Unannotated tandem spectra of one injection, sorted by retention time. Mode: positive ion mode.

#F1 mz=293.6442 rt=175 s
161.0630[21]
183.0764[26]
189.0427[23]
207.0519[46]
218.0983[25]
233.0686[28]
249.1142[22]
251.0794[43]
271.1294[100]
277.0955[31]

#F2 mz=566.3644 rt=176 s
87.0436[4]
89.0594[31]
133.0851[34]
177.1111[14]
221.1364[3]
547.3315[64]
548.3357[16]
549.3391[4]
564.3594[100]
566.3655[6]

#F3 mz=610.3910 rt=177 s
89.0592[29]
133.0849[30]
177.1109[13]
221.1367[4]
315.1561[6]
591.3586[47]
592.3618[12]
593.3646[3]
608.3856[100]
610.3901[7]

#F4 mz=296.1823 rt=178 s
80.0542[22]
89.0591[100]
102.0669[28]
111.0732[6]
124.0800[25]
133.0851[90]
134.0880[7]
146.0934[10]
155.0984[19]
177.1110[39]

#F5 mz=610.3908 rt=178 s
87.0436[3]
89.0593[28]
133.0849[29]
177.1111[12]
221.1374[3]
315.1558[8]
591.3585[48]
592.3617[13]
608.3858[100]
610.3912[7]

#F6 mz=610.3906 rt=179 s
87.0436[3]
89.0592[32]
133.0851[32]
177.1114[14]
221.1375[4]
591.3589[45]
592.3618[13]
593.3640[3]
608.3854[100]
610.3900[7]

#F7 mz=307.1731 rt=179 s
89.0589[100]
131.0687[12]
133.0847[67]
144.0767[40]
152.0697[14]
166.0909[44]
177.1109[26]
188.1012[17]
221.1371[20]
283.1761[16]

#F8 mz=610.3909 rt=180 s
87.0434[3]
89.0593[28]
133.0849[29]
177.1111[13]
221.1368[3]
591.3586[46]
592.3619[12]
593.3616[3]
608.3855[100]
610.3899[6]

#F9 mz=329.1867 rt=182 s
89.0591[100]
131.0690[6]
133.0848[67]
144.0760[56]
166.0889[55]
177.1095[26]
188.1030[32]
210.1170[11]
221.1364[12]
283.1750[6]

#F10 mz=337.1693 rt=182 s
89.0594[5]
133.0846[4]
163.0267[2]
166.0900[3]
207.0533[4]
233.0675[3]
251.0795[4]
277.0958[5]
315.1562[6]
337.1694[100]

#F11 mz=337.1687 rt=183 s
89.0593[10]
133.0862[5]
144.0758[3]
166.0886[5]
188.1025[3]
207.0531[4]
251.0783[4]
277.0956[4]
315.1565[8]
337.1695[100]

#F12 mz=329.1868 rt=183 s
89.0595[100]
90.0624[8]
133.0855[65]
134.0872[6]
144.0757[65]
166.0887[53]
177.1112[35]
188.1026[43]
210.1162[11]
221.1355[11]

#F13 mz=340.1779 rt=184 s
89.0597[4]
133.0860[1]
144.0757[1]
177.1107[1]
317.1525[1]
329.6880[1]
337.6727[2]
338.1731[5]
338.6772[1]
340.1776[100]

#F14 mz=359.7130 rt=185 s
89.0594[100]
133.0846[77]
144.0763[61]
166.0889[61]
177.1113[35]
188.1015[45]
210.1153[31]
232.1273[24]
351.1997[50]
351.7026[23]

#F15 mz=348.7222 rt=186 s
89.0591[100]
124.0802[12]
133.0848[92]
144.0761[12]
155.0981[24]
166.0893[13]
177.1112[54]
199.1245[17]
221.1370[18]
340.2096[11]

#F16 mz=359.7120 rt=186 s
89.0590[100]
133.0850[74]
144.0764[50]
166.0889[56]
177.1108[29]
188.1024[52]
210.1155[26]
232.1294[22]
337.1695[33]
351.2010[48]

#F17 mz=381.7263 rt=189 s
89.0592[100]
133.0853[72]
144.0761[36]
166.0894[52]
177.1112[36]
188.1026[40]
210.1145[25]
232.1283[15]
373.2135[47]
373.7146[11]

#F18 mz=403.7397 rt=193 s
89.0592[100]
133.0847[79]
144.0761[27]
166.0893[53]
177.1106[40]
188.1026[46]
210.1157[33]
232.1296[24]
395.2280[58]
395.7267[23]

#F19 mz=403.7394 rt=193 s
89.0593[100]
133.0849[80]
144.0761[36]
166.0890[51]
177.1111[42]
188.1026[49]
210.1164[32]
232.1284[23]
384.2352[20]
395.2284[54]

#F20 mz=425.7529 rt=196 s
89.0593[100]
133.0849[78]
144.0757[29]
166.0892[42]
177.1106[48]
188.1019[42]
210.1157[33]
232.1285[30]
417.2409[79]
417.7419[26]

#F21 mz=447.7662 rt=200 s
89.0587[84]
133.0846[100]
144.0762[27]
166.0888[26]
177.1108[53]
188.1034[44]
221.1374[35]
254.1420[28]
439.2532[63]
439.7555[29]

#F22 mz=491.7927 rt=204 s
89.0590[100]
133.0848[86]
166.0897[26]
177.1104[46]
188.1020[33]
210.1170[39]
232.1304[31]
254.1431[22]
483.2786[60]
483.7826[35]

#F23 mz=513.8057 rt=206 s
89.0587[100]
133.0848[100]
166.0902[30]
177.1110[48]
188.1024[27]
210.1162[35]
232.1278[32]
254.1414[24]
505.2924[86]
505.7970[27]

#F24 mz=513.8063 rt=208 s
89.0588[100]
133.0856[76]
166.0896[15]
177.1112[48]
188.1023[19]
210.1167[16]
221.1377[24]
494.2957[16]
505.2927[34]
505.7953[32]

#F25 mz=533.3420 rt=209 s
89.0586[89]
133.0850[100]
177.1105[55]
188.1022[28]
221.1364[35]
524.8256[47]
527.3076[74]
527.8090[26]
531.2861[50]
531.7931[26]

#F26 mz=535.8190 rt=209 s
89.0594[64]
133.0855[100]
166.0899[22]
177.1106[59]
188.1026[29]
193.0477[24]
254.1412[23]
527.3057[79]
527.8102[31]
535.8168[42]

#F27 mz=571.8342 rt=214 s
89.0592[78]
133.0851[100]
144.0766[14]
166.0890[18]
177.1110[57]
188.1004[23]
210.1179[22]
221.1378[27]
232.1306[20]
254.1413[14]

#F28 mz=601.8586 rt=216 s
89.0593[73]
133.0845[77]
144.0760[23]
177.1114[55]
221.1389[25]
590.8664[24]
591.3677[30]
593.3485[52]
593.8448[25]
601.8608[100]

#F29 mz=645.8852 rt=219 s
89.0593[62]
133.0856[55]
177.1109[21]
634.8930[26]
635.3982[19]
637.3677[25]
637.8746[26]
643.4028[36]
643.9127[24]
645.8859[100]

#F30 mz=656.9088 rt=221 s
89.0589[86]
131.0691[14]
133.0848[100]
144.0761[17]
177.1110[47]
210.1156[20]
221.1393[17]
232.1261[18]
252.1603[17]
655.3540[33]

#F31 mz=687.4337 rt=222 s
89.0594[100]
124.0775[16]
133.0851[92]
144.0759[19]
177.1129[36]
221.1356[20]
678.9164[34]
679.4283[25]
681.3983[28]
687.4321[88]

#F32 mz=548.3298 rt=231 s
89.0593[89]
133.0849[100]
166.0864[34]
177.1122[58]
188.1029[18]
199.1233[25]
210.1156[31]
221.1399[28]
232.1272[28]
254.1418[20]

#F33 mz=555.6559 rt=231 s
89.0586[100]
133.0851[80]
144.0754[35]
166.0887[43]
177.1115[98]
210.1182[44]
215.1291[61]
232.1312[38]
276.1534[31]
549.9866[31]

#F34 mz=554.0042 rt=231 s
89.0590[76]
124.0798[23]
133.0847[100]
166.0900[28]
177.1122[36]
188.1011[35]
210.1157[18]
221.1382[18]
232.1274[25]
548.6622[19]

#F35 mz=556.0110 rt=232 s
87.0422[18]
89.0591[100]
102.0664[44]
124.0810[27]
133.0850[98]
155.0983[25]
177.1114[87]
188.1017[26]
221.1397[27]
243.1482[34]

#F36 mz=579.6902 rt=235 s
89.0584[100]
90.0619[21]
102.0664[36]
133.0847[75]
146.0915[27]
155.0974[22]
168.1066[21]
177.1108[85]
221.1380[87]
243.1510[28]

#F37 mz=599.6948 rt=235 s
89.0594[100]
102.0676[28]
117.0906[18]
133.0849[78]
166.0919[23]
177.1130[51]
199.1249[34]
210.1190[17]
221.1391[28]
243.1522[36]

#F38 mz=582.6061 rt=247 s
89.0603[69]
133.0853[100]
144.0771[22]
155.0999[19]
177.1114[74]
199.1289[23]
210.1172[31]
221.1361[54]
243.1545[22]
254.1422[21]

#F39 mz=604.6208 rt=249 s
89.0596[100]
102.0668[23]
124.0789[19]
146.0924[26]
168.1067[23]
177.1116[30]
210.1147[18]
265.1620[24]
305.1482[21]
602.3535[21]

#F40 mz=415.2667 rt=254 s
207.0703[6]
208.0638[7]
221.1324[9]
228.1030[6]
254.0968[10]
325.1162[7]
343.1655[8]
398.1085[16]
413.2014[7]
415.2662[100]

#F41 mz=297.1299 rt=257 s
133.0837[10]
209.1455[10]
215.1283[11]
237.1055[10]
255.0977[7]
263.1123[8]
265.0744[7]
283.0044[11]
295.1441[16]
297.1320[100]

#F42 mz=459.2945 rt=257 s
89.0566[12]
145.1011[11]
221.0814[7]
221.1611[7]
422.3167[8]
435.1758[8]
443.2622[7]
457.1996[8]
457.2240[7]
459.2920[100]

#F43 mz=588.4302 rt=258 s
346.1923[27]
348.2126[22]
407.2173[30]
421.2272[23]
464.2205[100]
465.2208[74]
466.2317[42]
585.2402[19]
585.2700[22]
588.4309[44]

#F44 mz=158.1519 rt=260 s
95.0450[3]
102.0922[17]
116.1040[4]
128.9510[6]
151.0971[7]
158.1524[100]

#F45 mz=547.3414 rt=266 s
89.0561[7]
231.1742[13]
327.6925[11]
350.1712[8]
433.2622[8]
489.2947[17]
489.8001[19]
544.4158[8]
545.3402[10]
547.3486[100]

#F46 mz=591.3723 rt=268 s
89.0613[19]
133.0866[11]
148.0058[7]
258.1935[7]
384.8064[7]
467.8203[6]
549.5651[7]
588.3134[6]
589.3580[7]
591.3700[100]

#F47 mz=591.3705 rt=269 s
123.0777[11]
124.0782[12]
179.0104[15]
199.1294[11]
207.7945[10]
218.1038[11]
359.2123[12]
434.9164[12]
451.0920[12]
591.3672[100]

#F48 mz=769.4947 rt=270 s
117.0892[16]
177.1121[16]
404.6770[14]
427.1893[19]
476.1299[13]
729.2249[13]
766.4792[13]
767.3723[14]
767.4797[39]
769.4909[100]

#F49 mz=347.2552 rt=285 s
94.0281[6]
120.0114[7]
139.0077[9]
178.9666[7]
269.1914[9]
291.1894[7]
312.2391[7]
345.0692[10]
345.2489[14]
347.2576[100]

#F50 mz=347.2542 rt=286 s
85.0679[8]
149.1304[11]
157.0990[8]
175.1474[6]
197.1264[10]
228.8132[6]
286.1821[8]
330.2032[7]
345.2478[28]
347.2549[100]

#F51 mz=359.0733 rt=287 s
110.1061[11]
124.9931[10]
177.1661[10]
262.0395[9]
285.0384[12]
297.2148[9]
343.0478[9]
344.0503[40]
357.2629[14]
359.0732[100]

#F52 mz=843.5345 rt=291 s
120.0435[27]
203.0795[100]
213.1604[50]
302.1490[70]
415.2331[39]
514.2977[51]
613.3613[32]
614.3744[51]
726.4579[43]
727.4616[23]

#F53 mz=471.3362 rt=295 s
133.0827[5]
171.1367[100]
172.1390[10]
298.2739[6]
453.3047[18]
454.3099[5]
469.2111[3]
471.3350[3]

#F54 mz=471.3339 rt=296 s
133.0844[6]
171.1367[100]
172.1395[15]
173.1428[2]
177.1101[2]
298.2724[3]
453.3064[17]
454.3160[6]
469.2151[3]
471.3386[4]

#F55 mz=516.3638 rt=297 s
89.0589[7]
133.0858[5]
171.1368[100]
172.1421[11]
173.1436[2]
177.1114[4]
497.3304[18]
498.3388[4]
514.3583[25]

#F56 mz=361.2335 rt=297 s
112.0405[5]
139.0358[16]
165.0565[5]
217.1291[5]
223.1738[5]
315.0126[5]
327.2653[6]
340.1600[6]
359.2271[6]
361.2366[100]

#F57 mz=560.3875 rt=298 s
89.0590[7]
133.0841[6]
171.1367[100]
172.1398[11]
177.1102[5]
303.2127[2]
541.3605[19]
542.3629[4]
558.3853[41]
560.3881[2]

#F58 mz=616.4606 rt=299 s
117.0896[89]
212.9164[54]
243.9380[67]
245.9363[74]
247.9298[100]
289.9482[52]
331.9526[43]
475.9916[58]
540.0035[81]
616.4653[77]

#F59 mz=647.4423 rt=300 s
89.0585[14]
127.1088[3]
133.0845[7]
171.1364[100]
172.1416[6]
215.1616[4]
303.2136[4]
629.4139[12]
630.4114[3]
647.4391[18]

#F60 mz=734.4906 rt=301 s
89.0593[13]
133.0853[8]
171.1367[100]
172.1415[14]
521.7714[3]
717.4646[10]
718.4740[6]
731.0059[3]
732.9575[10]
734.4937[75]

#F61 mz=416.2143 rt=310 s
119.0846[100]
120.0876[14]
129.0567[3]
133.0640[2]
135.0790[16]
136.0829[2]
147.0643[3]
281.1372[3]
416.2198[4]

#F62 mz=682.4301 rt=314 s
159.0894[17]
185.1658[10]
227.1723[10]
258.1222[14]
258.1596[13]
357.1916[15]
470.2720[16]
679.4604[94]
680.4623[38]
682.4282[100]

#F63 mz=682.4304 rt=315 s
159.0907[11]
187.0862[5]
213.1578[6]
258.1239[12]
286.1525[5]
357.1895[6]
569.3456[6]
679.4597[78]
680.4650[32]
682.4285[100]

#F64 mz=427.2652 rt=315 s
155.0095[4]
211.2077[3]
216.0627[8]
254.2460[10]
285.2425[100]
286.2458[17]
365.2058[5]
408.2494[15]
409.2502[4]
427.2617[8]

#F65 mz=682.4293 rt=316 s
159.0910[8]
213.1602[6]
258.1225[5]
354.2076[4]
357.1454[4]
357.1888[4]
569.3478[6]
679.4620[100]
680.4642[47]
682.4294[59]

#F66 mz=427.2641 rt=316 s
155.0086[3]
216.0578[4]
254.2481[10]
285.2410[100]
286.2456[25]
365.2070[6]
408.2449[12]
409.2511[5]
425.2124[6]
427.2655[6]

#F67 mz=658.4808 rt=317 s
115.0743[11]
117.0902[100]
175.1326[88]
189.1369[12]
233.1719[30]
291.2108[23]
349.2560[18]
407.2995[11]
465.3365[11]
655.3304[12]

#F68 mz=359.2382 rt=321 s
133.1019[7]
135.1101[8]
143.0544[8]
155.0779[8]
163.1474[11]
191.0690[9]
215.1858[8]
341.2417[20]
357.1475[34]
359.2406[100]

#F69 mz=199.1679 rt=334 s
113.0994[4]
176.9206[4]
177.0811[4]
180.1088[5]
181.1498[3]
199.1699[100]

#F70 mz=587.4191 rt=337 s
89.0579[6]
133.0837[5]
147.1163[2]
177.1078[2]
199.1680[100]
200.1716[15]
569.3905[16]
570.3948[6]
584.2916[2]
587.4198[10]

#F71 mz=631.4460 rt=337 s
89.0594[5]
133.0872[3]
199.1687[100]
200.1717[9]
613.4185[7]
614.4156[4]
631.4465[11]

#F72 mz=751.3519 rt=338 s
89.0586[26]
129.0689[20]
295.2331[17]
371.1524[18]
571.2780[16]
616.3747[16]
691.3284[19]
695.3229[19]
745.3690[23]
751.3560[100]

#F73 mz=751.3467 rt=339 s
89.0608[21]
121.1023[21]
309.2149[17]
505.3441[15]
511.2585[16]
633.3255[20]
691.3338[24]
731.3726[16]
749.4305[21]
751.3548[100]

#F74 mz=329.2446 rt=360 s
76.0392[12]
83.0825[8]
190.1641[8]
231.2072[8]
250.2578[9]
255.2044[9]
271.2413[14]
289.2462[11]
312.2653[9]
329.2458[100]

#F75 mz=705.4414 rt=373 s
89.0591[13]
133.0860[21]
177.1116[12]
227.1999[100]
228.2021[16]
685.4781[8]
702.5011[53]
702.9468[41]
703.4481[29]
703.5022[24]

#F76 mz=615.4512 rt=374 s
89.0593[12]
133.0844[13]
177.1104[9]
221.1374[5]
227.1998[100]
228.2029[15]
291.2313[5]
597.4215[20]
598.4242[7]
615.4511[22]

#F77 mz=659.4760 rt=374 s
89.0590[11]
133.0849[13]
177.1110[7]
227.1993[100]
228.2027[16]
641.4476[11]
642.4523[4]
656.4437[4]
656.9443[6]
659.4763[20]

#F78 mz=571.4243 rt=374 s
89.0593[7]
121.0638[3]
133.0851[8]
177.1111[6]
221.1377[2]
227.1995[100]
228.2028[14]
553.3940[15]
554.3969[6]
571.4258[10]

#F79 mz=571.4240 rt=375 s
89.0591[7]
133.0852[6]
177.1121[5]
227.1994[100]
228.2026[15]
553.3942[16]
554.3968[5]
571.4240[8]

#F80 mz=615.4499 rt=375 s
89.0592[10]
133.0849[10]
177.1107[5]
221.1364[3]
227.1995[100]
228.2024[18]
597.4185[15]
598.4251[4]
612.4160[3]
615.4487[13]

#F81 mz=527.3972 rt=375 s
89.0593[5]
133.0848[5]
177.1102[3]
227.1994[100]
228.2022[16]
509.3676[18]
510.3704[6]
527.3998[5]

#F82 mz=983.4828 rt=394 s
683.3759[7]
743.4037[8]
803.4273[11]
863.4319[7]
864.4385[6]
923.4692[13]
924.4627[9]
979.4880[7]
981.5064[23]
983.4868[100]

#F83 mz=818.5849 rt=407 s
89.0594[5]
133.0851[17]
255.2301[100]
256.2349[19]
257.2388[5]
637.3896[4]
638.3973[3]
757.4315[4]
801.5566[5]
818.5869[66]

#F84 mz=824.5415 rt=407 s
255.2295[5]
256.2365[3]
257.2386[2]
595.3357[3]
705.4143[2]
820.5916[3]
821.4473[2]
821.5187[2]
821.5917[2]
824.5439[100]

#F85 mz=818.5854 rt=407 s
89.0590[10]
133.0848[10]
177.1107[5]
255.2307[93]
256.2355[16]
577.3776[5]
757.4372[7]
801.5546[8]
816.4719[5]
818.5867[100]

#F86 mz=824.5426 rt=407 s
119.0855[1]
255.2295[5]
256.2336[3]
595.3279[2]
763.3975[2]
820.5875[2]
821.0077[1]
822.0129[1]
822.5312[2]
824.5443[100]

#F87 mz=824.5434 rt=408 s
255.2284[4]
583.3292[3]
585.3848[2]
595.3223[3]
596.3403[3]
820.5953[4]
820.9966[3]
821.5425[3]
822.4652[3]
824.5439[100]

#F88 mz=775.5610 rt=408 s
89.0592[9]
133.0843[7]
175.0972[2]
177.1120[3]
255.2314[100]
256.2346[19]
757.5356[9]
758.5456[2]
775.5667[21]

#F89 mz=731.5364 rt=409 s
89.0590[5]
133.0844[7]
255.2308[100]
256.2350[18]
507.2770[2]
671.4015[5]
713.5089[12]
714.5116[4]
731.5372[30]

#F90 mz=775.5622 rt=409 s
89.0595[6]
133.0875[12]
255.2312[100]
256.2348[26]
257.2306[3]
551.2979[2]
757.5310[4]
758.5405[3]
771.4583[3]
775.5605[26]

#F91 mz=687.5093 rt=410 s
89.0593[6]
133.0840[8]
255.2311[100]
256.2326[21]
257.2389[3]
463.2499[3]
669.4782[7]
670.4855[3]
687.5090[15]

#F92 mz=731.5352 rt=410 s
89.0597[7]
133.0840[8]
255.2309[100]
256.2356[21]
507.2743[4]
611.3802[4]
671.3975[3]
713.5040[9]
714.5098[3]
731.5407[19]

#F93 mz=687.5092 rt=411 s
89.0582[4]
133.0850[8]
177.1114[5]
255.2309[100]
256.2346[20]
463.2538[2]
669.4788[13]
670.4805[5]
687.5099[35]

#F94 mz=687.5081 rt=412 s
89.0605[7]
133.0862[7]
177.1165[3]
255.2311[100]
256.2335[12]
257.2386[3]
291.2310[5]
631.3759[3]
669.4719[12]
687.5102[9]

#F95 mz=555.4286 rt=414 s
133.0850[3]
255.2311[100]
256.2343[15]
537.3975[17]
538.4036[5]
539.4035[2]
553.3369[5]
555.4294[6]

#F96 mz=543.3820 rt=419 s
81.0318[41]
117.0907[100]
133.0854[25]
175.1369[31]
186.1225[46]
233.1766[18]
291.2227[15]
407.2977[18]
537.3657[17]
543.3747[31]

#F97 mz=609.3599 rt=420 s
133.0855[5]
177.1141[5]
429.2934[11]
430.2987[5]
489.3261[14]
490.3180[4]
549.3418[21]
550.3466[6]
607.3732[12]
609.3604[100]

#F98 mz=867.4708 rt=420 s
567.3665[10]
627.3736[7]
687.4049[9]
747.4321[10]
807.4561[16]
863.4843[6]
864.4786[10]
864.5136[10]
865.4885[31]
867.4723[100]

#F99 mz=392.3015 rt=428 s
83.0878[6]
95.0844[6]
103.0529[7]
120.0834[7]
131.0609[6]
161.1297[6]
192.1880[7]
227.2013[100]
228.2035[33]
233.1848[6]

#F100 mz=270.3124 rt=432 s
124.1213[10]
228.0233[4]
228.1482[9]
228.2339[32]
229.2365[5]
251.1124[5]
270.3152[100]

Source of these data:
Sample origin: Homo sapiens
Instrument: maXis impact HD
Preparation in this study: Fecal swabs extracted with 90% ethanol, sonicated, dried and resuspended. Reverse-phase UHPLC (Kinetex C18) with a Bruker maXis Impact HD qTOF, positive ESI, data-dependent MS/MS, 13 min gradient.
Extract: 90% ethanol-water
Material: stool (fecal swab)
Method: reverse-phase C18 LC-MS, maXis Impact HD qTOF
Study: American Gut Phase 1 - Metabolomics
Tags: human, stool, fecal, metabolome
Repository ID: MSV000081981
